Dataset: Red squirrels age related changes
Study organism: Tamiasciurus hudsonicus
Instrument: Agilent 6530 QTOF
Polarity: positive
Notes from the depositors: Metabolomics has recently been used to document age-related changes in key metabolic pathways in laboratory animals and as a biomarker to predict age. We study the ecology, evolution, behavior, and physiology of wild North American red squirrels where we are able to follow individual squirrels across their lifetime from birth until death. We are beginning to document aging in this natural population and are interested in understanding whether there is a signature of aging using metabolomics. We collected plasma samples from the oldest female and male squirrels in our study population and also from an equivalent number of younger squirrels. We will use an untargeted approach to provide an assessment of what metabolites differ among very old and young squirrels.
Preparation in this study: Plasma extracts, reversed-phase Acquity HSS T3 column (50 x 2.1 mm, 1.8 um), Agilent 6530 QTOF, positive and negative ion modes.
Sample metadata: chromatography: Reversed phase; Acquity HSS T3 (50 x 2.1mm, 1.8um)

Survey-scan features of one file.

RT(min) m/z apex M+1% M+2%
4.11 288.204 3.9e3 20 -
4.11 255.145 7.9e3 51 -
4.11 175.118 3.4e3 - -
4.12 158.003 4.3e3 - -
4.15 244.154 4.2e3 15 -
4.21 188.071 5.8e3 - -
4.21 60.082 5.1e3 - -
4.22 205.084 7.4e3 - -
4.25 195.113 9.0e3 - -
4.27 627.322 5.9e3 31 8
4.27 314.165 5.4e3 30 -
4.27 360.506 4.1e3 61 -
4.28 480.776 4.9e3 59 -
4.28 309.681 3.2e3 31 -
4.29 365.691 8.8e3 40 -
4.31 505.278 1.5e4 28 -
4.31 139.074 3.4e3 - -
4.32 258.802 5.8e3 54 -
4.32 387.699 4.1e3 - -
4.36 136.073 5.4e3 - -
4.37 114.092 7.6e3 - -
4.39 401.729 4.2e3 50 -
4.39 401.982 3.5e3 26 -
4.39 160.097 3.4e3 - -
4.39 220.119 3.0e3 - -
4.42 211.058 5.8e3 13 -
4.44 261.145 1.2e4 18 -
4.46 73.066 1.2e4 - -
4.46 89.060 8.2e3 7 -
4.47 210.044 5.0e3 - -
4.47 226.017 3.7e3 19 -
4.49 175.035 4.0e3 - -
4.51 416.863 1.2e4 67 -
4.51 158.115 9.4e3 12 -
4.51 624.788 3.0e3 63 -
4.51 225.103 7.9e3 - -
4.52 181.072 2.2e4 - -
4.52 203.054 5.9e3 12 -
4.54 246.170 1.5e4 - -
4.57 231.171 7.6e3 19 -
4.58 508.268 4.3e3 36 -
4.59 311.128 4.1e3 19 -
4.60 414.184 1.0e4 18 36
4.60 424.213 5.7e3 24 -
4.60 198.045 4.7e3 10 -
4.60 97.038 3.0e3 - -
4.70 248.119 6.3e3 - -
4.71 253.635 3.1e3 33 -
4.72 205.793 4.3e3 50 -
4.73 438.838 4.1e3 - -
4.73 438.637 3.5e3 - -
4.75 169.048 3.9e3 - -
4.76 742.288 4.5e3 41 -
4.76 352.696 3.8e3 38 -
4.77 319.842 5.0e3 52 -
4.84 275.111 4.4e3 - -
4.85 403.205 4.0e3 - -
4.85 516.290 3.7e3 23 -
4.85 359.512 3.5e3 47 -
4.86 364.174 8.9e3 54 -
4.86 345.851 8.0e3 59 -
4.86 537.774 7.3e3 68 -
4.86 269.143 7.2e3 32 -
4.86 325.686 4.9e3 39 -
4.87 210.044 6.3e3 - -
4.91 226.016 3.4e3 20 -
4.92 105.034 1.6e4 10 -
4.92 232.150 5.3e3 47 -
4.96 261.131 1.1e4 17 -
4.96 239.149 3.7e3 - -
4.97 167.034 2.3e4 11 -
4.97 275.497 1.9e4 52 -
4.97 412.741 7.8e3 - -
4.97 130.159 3.2e3 10 -
4.97 123.508 3.0e3 - -
4.98 567.272 3.3e3 - -
4.99 284.140 1.5e4 34 -
4.99 114.503 6.4e3 - -
5.00 183.099 4.3e3 - -
5.01 286.853 3.6e3 60 -
5.02 339.202 9.5e3 56 -
5.05 292.148 1.6e4 33 -
5.05 228.064 8.3e3 - -
5.05 378.212 3.2e3 78 -
5.06 229.066 3.3e3 - -
5.06 402.727 6.8e3 49 -
5.08 293.103 3.2e3 - -
5.11 295.131 6.1e3 - -
5.12 126.977 3.0e3 - -
5.14 277.134 3.0e3 26 -
5.18 295.129 9.6e3 18 -
5.21 172.977 6.8e3 - -
5.22 84.960 1.1e4 - -
5.22 110.009 3.4e3 - -
5.26 259.087 6.0e3 18 -
5.27 192.104 3.4e3 - -
5.28 192.107 3.4e3 - -
5.30 141.089 4.6e3 - -
5.31 351.853 4.0e3 65 -
5.33 443.253 3.2e3 44 -
